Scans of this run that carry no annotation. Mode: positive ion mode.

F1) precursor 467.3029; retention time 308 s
strong (>30%): 103.076 117.091 118.095 191.129
medium (5-30%): 87.081 101.062 133.087 147.100 175.094 175.131 178.120 187.108 202.128 205.140 216.134 222.174 228.941 239.051 253.160 383.715 431.259 465.253

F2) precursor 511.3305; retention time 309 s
strong (>30%): 91.072 103.069 117.093 131.107 133.088 147.099 191.128 231.134 233.179 238.155 247.128 249.169 277.099 291.936 295.100 389.849 404.121 413.932 478.285 498.480 498.598 507.500

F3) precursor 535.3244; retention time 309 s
strong (>30%): 133.085 535.327
medium (5-30%): 117.073 131.070 131.109 151.092 178.111 189.112 195.110 202.123 210.139 263.087 268.993 376.158 401.013 459.806 476.465 532.313 532.837 533.308 533.358 533.386

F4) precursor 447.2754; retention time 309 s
strong (>30%): 447.273
medium (5-30%): 103.078 128.074 129.124 148.108 177.106 205.125 233.086 247.128 259.123 274.195 275.123 334.829 336.819 338.882 403.104 411.818 444.507 444.796 445.056 445.257 445.315

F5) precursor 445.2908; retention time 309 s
strong (>30%): 103.075 117.092 331.663 415.265
medium (5-30%): 133.093 148.106 165.101 177.112 209.131 231.144 240.125 327.233 334.696 337.197 337.227 343.120 367.914 427.271 433.246 441.347 443.296 445.293

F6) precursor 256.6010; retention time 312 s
strong (>30%): 107.087 135.081 245.093 254.104
medium (5-30%): 114.034 120.031 123.078 134.028 140.986 156.048 165.053 173.014 177.010 179.053 191.019 203.023 219.105 227.058 233.039 236.093 237.085 251.058

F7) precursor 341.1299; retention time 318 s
strong (>30%): 341.132
medium (5-30%): 136.920 154.933 163.076 172.949 190.952 208.961 234.864 240.233 279.190 289.136 308.862 323.121
weak (<5%): 95.098 129.076 192.983 203.113 262.177 269.224 305.102 332.942 339.196

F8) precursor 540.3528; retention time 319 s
strong (>30%): 103.075 117.093 131.105 133.086 147.101 161.119 540.359
medium (5-30%): 104.076 118.094 148.107 165.099 187.112 191.128 194.122 209.140 231.140 235.159 237.160 238.144 253.159 267.166 347.201

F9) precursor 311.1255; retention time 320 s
strong (>30%): 311.127
medium (5-30%): 142.941 149.027 268.261 293.192
weak (<5%): 184.047 195.178 242.173 253.171 268.753 291.199

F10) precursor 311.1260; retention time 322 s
strong (>30%): 268.264 311.126
medium (5-30%): 103.130 142.937 201.934 229.115 272.166
weak (<5%): 143.942 144.929 145.907 309.118

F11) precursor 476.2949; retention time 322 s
strong (>30%): 476.294
medium (5-30%): 103.075 117.091 138.098 147.106 191.126 331.177 401.254 473.283 473.792
weak (<5%): 89.056 132.111 133.086 175.132 245.800 259.154 259.177 275.152 287.163 292.912 417.245 445.285

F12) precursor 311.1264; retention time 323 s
strong (>30%): 268.263 311.127
medium (5-30%): 142.940
weak (<5%): 141.126 167.068 224.097 225.041 227.069 250.222 265.215 265.919 268.782 269.271 276.197 293.208 304.027

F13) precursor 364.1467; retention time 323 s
strong (>30%): 113.130 169.124 172.942 177.898 181.079 186.053 190.952 193.104 194.947 208.970 217.051 267.051 305.129 324.125 326.867 341.133 343.139 344.884 359.140 360.144
medium (5-30%): 197.994 199.070

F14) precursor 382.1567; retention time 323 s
strong (>30%): 341.132 359.139 377.159
medium (5-30%): 113.959 135.081 136.922 138.938 154.935 174.943 185.130 192.966 209.047 228.892 231.053 309.166 342.846 345.130 352.891 360.139 362.138 365.139 365.253

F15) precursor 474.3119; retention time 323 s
strong (>30%): 89.060 103.075 117.093 133.084 147.102
medium (5-30%): 87.081 104.079 131.065 161.117 165.108 177.110 197.140 221.137 223.145 315.176 321.998 342.197 347.198 384.263 401.968 421.291 435.268

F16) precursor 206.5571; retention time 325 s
strong (>30%): 105.033
medium (5-30%): 179.003 197.012
weak (<5%): 106.041 160.994 170.960 178.971 195.040 197.041 204.056

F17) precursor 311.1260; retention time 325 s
strong (>30%): 268.265 311.126
medium (5-30%): 105.032 123.075 142.938 143.107 164.106 173.118 205.119 227.071 267.048 274.936 301.160
weak (<5%): 109.110 162.943 300.112

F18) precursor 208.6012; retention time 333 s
strong (>30%): 179.086 197.093
medium (5-30%): 97.100 109.099 149.057 176.032 177.082 183.040 188.098 190.982
weak (<5%): 188.167 201.076

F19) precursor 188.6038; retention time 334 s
strong (>30%): 177.100 178.097
medium (5-30%): 134.984 150.077 152.952 159.081 165.060 168.088 168.219 169.003 170.959 185.083 186.097

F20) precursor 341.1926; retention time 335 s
strong (>30%): 163.080 240.231 316.007 320.882 339.248
medium (5-30%): 134.956 191.173 220.042 229.903 241.938 245.065 268.271 282.965 283.062 284.087 297.082 305.139 311.109

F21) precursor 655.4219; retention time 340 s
strong (>30%): 89.061 101.057 103.074 117.092 131.104 133.084 147.101 161.118 175.132 177.112 191.130
medium (5-30%): 88.081 129.091 130.090 231.135 425.303 496.197 513.316 563.340 648.456 653.385 653.872

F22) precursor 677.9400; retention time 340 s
strong (>30%): 89.062 103.076 117.094 131.107 133.084 161.118 175.131 191.129 493.278 503.331 639.383 675.388
medium (5-30%): 104.078 147.100 177.115 249.172 260.166 329.401 353.222 459.286 490.367 571.113

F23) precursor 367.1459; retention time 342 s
strong (>30%): 261.172 287.189 367.144
medium (5-30%): 119.021 175.148 179.104 181.144 190.952 223.138 225.154 241.148 242.154 243.163 262.177 279.183 285.165 288.192 305.196 321.186 349.142 350.136 351.122

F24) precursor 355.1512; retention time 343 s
strong (>30%): 355.152
weak (<5%): 109.065 142.944 145.093 172.942 190.165 249.823 253.210 265.112 276.199 279.242 282.282 293.174 323.189 353.195 353.239

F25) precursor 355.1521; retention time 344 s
strong (>30%): 355.153
weak (<5%): 97.094 125.092 142.936 163.005 223.093 228.057 253.216 257.182 261.220 267.205 300.236 336.164 337.238 337.280 353.165 353.257

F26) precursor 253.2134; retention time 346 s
strong (>30%): 253.214
medium (5-30%): 121.101 122.103 129.092 149.141 165.126 196.915 228.866 234.949 235.163 237.221

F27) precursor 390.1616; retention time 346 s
strong (>30%): 182.088 229.147 241.149 287.189 305.202 367.142 373.155 385.153 386.161
medium (5-30%): 121.098 192.883 220.010 290.190 303.180 305.129 309.178 324.202 349.306 367.303 368.010 377.294 387.142

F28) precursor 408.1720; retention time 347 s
strong (>30%): 287.192 367.148 385.155
medium (5-30%): 158.999 197.173 209.127 215.139 223.128 225.006 243.160 279.185 288.194 303.161 305.191 341.129 344.190 349.139 367.189 383.122 386.153 401.142 406.287

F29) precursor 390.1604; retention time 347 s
strong (>30%): 148.055 241.145 243.167 261.175 269.251 287.201 289.179 314.102 328.926 367.144 385.159 386.162
medium (5-30%): 85.103 207.057 231.086 235.130 273.173 349.129 369.141 370.141 370.881 371.876

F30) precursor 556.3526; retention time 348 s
strong (>30%): 556.348
medium (5-30%): 103.076 117.091 131.102 161.116 165.160 177.115 208.979 219.159 238.152 241.042 245.167 251.191 253.201 309.119 348.228 359.188 386.218 387.248 553.346 553.485 554.373

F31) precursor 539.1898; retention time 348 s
strong (>30%): 539.190
medium (5-30%): 130.097 133.105 145.089 159.098 159.120 177.117 189.119 209.156 221.039 233.068 271.151 276.973 277.101 299.092 309.191 311.174 327.150 397.259 519.296 536.371 537.325

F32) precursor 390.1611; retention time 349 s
strong (>30%): 180.074 217.109 287.182 369.159 385.160 386.164
medium (5-30%): 181.122 201.042 203.055 223.134 236.216 243.174 245.069 245.161 261.180 269.247 295.231 334.275 368.145 369.129 371.650 381.214

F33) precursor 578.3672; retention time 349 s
strong (>30%): 578.363
medium (5-30%): 123.079 131.119 138.067 147.104 175.111 207.119 219.098 260.178 291.192 331.144 391.249 405.225 428.176 435.295 447.236 485.343 561.351 575.309 575.352 576.380 576.839

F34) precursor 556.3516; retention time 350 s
strong (>30%): 556.353
medium (5-30%): 103.075 117.093 133.088 179.123 191.129 205.141 213.112 246.140 279.189 296.311 331.208 381.985 431.258 471.224 529.931 534.459 540.310 550.292 553.358 553.824 554.335

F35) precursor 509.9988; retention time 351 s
strong (>30%): 101.063 103.078 117.091 145.123 147.093 155.102 161.118 162.118 175.137 221.951 227.199 284.152 303.165 330.883 337.271 371.256 404.827 433.930 442.488 488.948 498.498 507.495

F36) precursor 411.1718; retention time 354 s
strong (>30%): 331.215 411.170
medium (5-30%): 223.142 225.152 241.149 243.165 259.159 261.171 287.189 313.206 332.221 349.226 393.167
weak (<5%): 221.119 244.173 279.184 288.192 318.853 329.190 393.219 394.175 395.182

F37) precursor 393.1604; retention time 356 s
strong (>30%): 223.134 287.185 297.240 298.246 331.217 349.230 377.193
medium (5-30%): 125.044 207.154 214.117 225.157 243.157 250.081 261.172 263.211 269.183 270.180 279.188 305.208 313.217 332.219 333.255

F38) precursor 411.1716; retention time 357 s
strong (>30%): 411.173
medium (5-30%): 225.152 241.144 243.162 259.157 261.175 287.186 313.205 331.214 332.221 349.226 393.166 394.173
weak (<5%): 242.147 244.163 269.178 279.184 305.199 347.210 350.224 395.195 402.166

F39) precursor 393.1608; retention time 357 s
strong (>30%): 223.140 241.144 287.190 297.240 331.217 377.191 393.158
medium (5-30%): 98.974 208.993 223.108 225.155 243.166 247.140 261.169 269.171 279.185 289.223 313.235 329.203 349.225 364.152 373.240

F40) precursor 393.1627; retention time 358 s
strong (>30%): 297.236 305.201 313.209 331.215 349.223 377.196
medium (5-30%): 167.031 223.136 226.156 241.147 243.159 245.138 259.153 261.175 263.084 270.071 279.193 287.191 314.225 323.206 362.923 393.166

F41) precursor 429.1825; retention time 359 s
strong (>30%): 411.172
medium (5-30%): 241.154 243.160 261.171 269.182 297.189 305.196 313.209 331.216 332.213 349.223 393.166 393.438 394.158 399.046 411.299 412.179 413.196 413.973 427.147 427.275 429.184

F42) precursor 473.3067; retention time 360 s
strong (>30%): 473.308
medium (5-30%): 89.062 101.074 111.081 117.087 133.088 143.089 144.109 147.107 267.180 312.200 318.191 328.124 331.215 379.057 382.164 386.695 405.123 435.273 446.077 450.499 467.972

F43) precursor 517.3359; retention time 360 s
strong (>30%): 517.330
medium (5-30%): 87.045 89.059 103.079 147.120 161.120 177.115 218.143 232.928 267.159 283.186 284.071 299.192 400.165 403.200 419.208 422.250 468.149 498.489 507.502 515.328 515.376

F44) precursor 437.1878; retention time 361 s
strong (>30%): 437.190
medium (5-30%): 225.152 243.162 259.158 261.172 287.185 331.219 341.267 357.234 375.239
weak (<5%): 241.146 305.202 313.205 332.221 342.267 349.229 376.241 411.170 412.178 415.167 421.219 424.701

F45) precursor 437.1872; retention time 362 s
strong (>30%): 437.188
medium (5-30%): 241.148 243.164 259.155 261.174 287.189 305.200 331.216 341.266 357.233 375.243 376.246 421.224
weak (<5%): 223.137 225.152 288.193 313.206 332.217 342.270 349.226 355.214 373.228

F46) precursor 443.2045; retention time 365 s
strong (>30%): 363.310 443.206
medium (5-30%): 133.087 195.124 364.314
weak (<5%): 89.061 90.062 142.940 151.097 177.110 196.127 257.247 365.319

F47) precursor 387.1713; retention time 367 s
strong (>30%): 369.164 385.294 387.171
medium (5-30%): 82.979 136.921 154.931 172.945 173.068 190.950 208.962 211.132 230.106 259.155 313.184 330.963 333.148 351.148 358.893 370.172 370.330 376.846 385.195

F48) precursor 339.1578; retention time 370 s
strong (>30%): 296.300 339.156
medium (5-30%): 135.112 142.932 142.966 169.162 223.123 337.106 337.206
weak (<5%): 143.133 263.174 321.230

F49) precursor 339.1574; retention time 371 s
strong (>30%): 339.158
medium (5-30%): 142.939 251.076 263.086 296.303 297.200 311.866 337.106 337.170

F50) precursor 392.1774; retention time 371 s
strong (>30%): 154.928 290.973 359.284 369.165 369.199 387.170
medium (5-30%): 192.880 208.962 239.122 264.137 271.195 308.872 310.919 334.149 337.139 351.151 370.163 373.151 388.183 389.891 390.245 390.280

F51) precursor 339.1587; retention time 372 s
strong (>30%): 142.938 339.156
medium (5-30%): 97.077 160.063 160.951 181.050 249.211 250.859 274.891 277.218 290.902 292.920 296.293 297.081 337.101

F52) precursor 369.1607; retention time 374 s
strong (>30%): 190.952 268.262 369.164
medium (5-30%): 136.916 154.931 208.960 235.104 259.205 271.085 279.075 288.167 308.204 322.296 333.200 334.254 350.959 367.204 367.241 367.380
weak (<5%): 209.894 289.215 321.123

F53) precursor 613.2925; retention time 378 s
strong (>30%): 613.292
medium (5-30%): 189.042 227.200 233.071 277.097 489.316 533.335 534.338
weak (<5%): 207.052 228.201 251.078 255.227 259.080 287.186 309.281 357.235 375.247 401.255 402.266 445.287 446.296 597.419

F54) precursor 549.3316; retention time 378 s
strong (>30%): 451.363 468.389 473.346
medium (5-30%): 133.089 177.111 221.133 241.221 283.176 452.368 469.383 547.335
weak (<5%): 175.130 188.153 253.219 259.085 419.725 453.365 454.368 470.394 503.294 541.019 546.341

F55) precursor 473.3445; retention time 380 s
strong (>30%): 473.343
medium (5-30%): 131.077 131.107 239.158 241.108 247.198 249.183 258.117 450.148 458.937 471.312
weak (<5%): 133.085 184.071 207.054 229.083 259.202 292.151 425.253 427.324 444.263 464.756 471.344

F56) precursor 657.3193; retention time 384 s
strong (>30%): 561.396 657.319
medium (5-30%): 233.067 562.400 577.353 578.368
weak (<5%): 189.037 251.082 259.086 272.202 277.095 333.163 375.250 401.249 403.264 431.317 489.319 490.314 529.373 556.778 563.423 655.415

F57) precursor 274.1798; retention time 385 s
strong (>30%): 274.179
medium (5-30%): 201.078 221.199 238.151 257.143 272.265
weak (<5%): 179.048 201.113 257.079

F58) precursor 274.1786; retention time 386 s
strong (>30%): 85.109 131.084 166.094 167.068 188.097 190.045 201.120 202.133 215.129 235.061 238.150 239.150 240.144 251.108 257.095 259.124 267.090 272.256

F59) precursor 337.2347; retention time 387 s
strong (>30%): 337.233
weak (<5%): 139.039 196.076 235.086 236.096 241.744 279.918

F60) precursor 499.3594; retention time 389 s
strong (>30%): 499.360
medium (5-30%): 89.058 133.087 177.109 257.247 377.219 497.332
weak (<5%): 107.068 111.116 143.088 161.066 205.147 257.133 334.156 343.191 352.685 359.205 362.678 467.856 473.247 482.475 497.259

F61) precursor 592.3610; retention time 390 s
strong (>30%): 227.200 592.363
medium (5-30%): 103.076 228.203 589.350 589.388 589.879 590.387
weak (<5%): 133.084 183.101 191.128 269.128 271.149 302.101 332.852 333.188 405.200 537.284 547.349 559.353 571.828 575.328

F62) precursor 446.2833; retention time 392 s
strong (>30%): 446.285
medium (5-30%): 133.089 443.778 444.280
weak (<5%): 89.063 99.113 156.021 175.108 254.140 272.706 303.313 349.867 351.712 352.194 360.247 421.761 425.265 435.285 435.795 443.275 443.343 444.368

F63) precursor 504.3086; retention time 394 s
strong (>30%): 227.201 504.309
medium (5-30%): 103.075 228.203 501.339 501.832 502.342
weak (<5%): 109.109 181.087 181.158 183.179 195.116 196.091 207.132 233.178 310.310 327.198 402.229 422.164 457.290 463.251 466.691

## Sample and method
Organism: Homo sapiens
Mass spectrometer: maXis
Preparation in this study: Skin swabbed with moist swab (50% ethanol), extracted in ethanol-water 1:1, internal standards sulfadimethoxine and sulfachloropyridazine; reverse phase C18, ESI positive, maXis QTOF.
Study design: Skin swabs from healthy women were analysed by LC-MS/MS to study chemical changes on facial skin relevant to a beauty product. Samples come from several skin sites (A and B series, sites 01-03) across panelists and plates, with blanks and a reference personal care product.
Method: C18 reverse phase, ESI positive, maXis
Clinical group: healthy
Extract: ethanol-water 1:1
Material: facial skin swab
Study: Shiseido skin samples
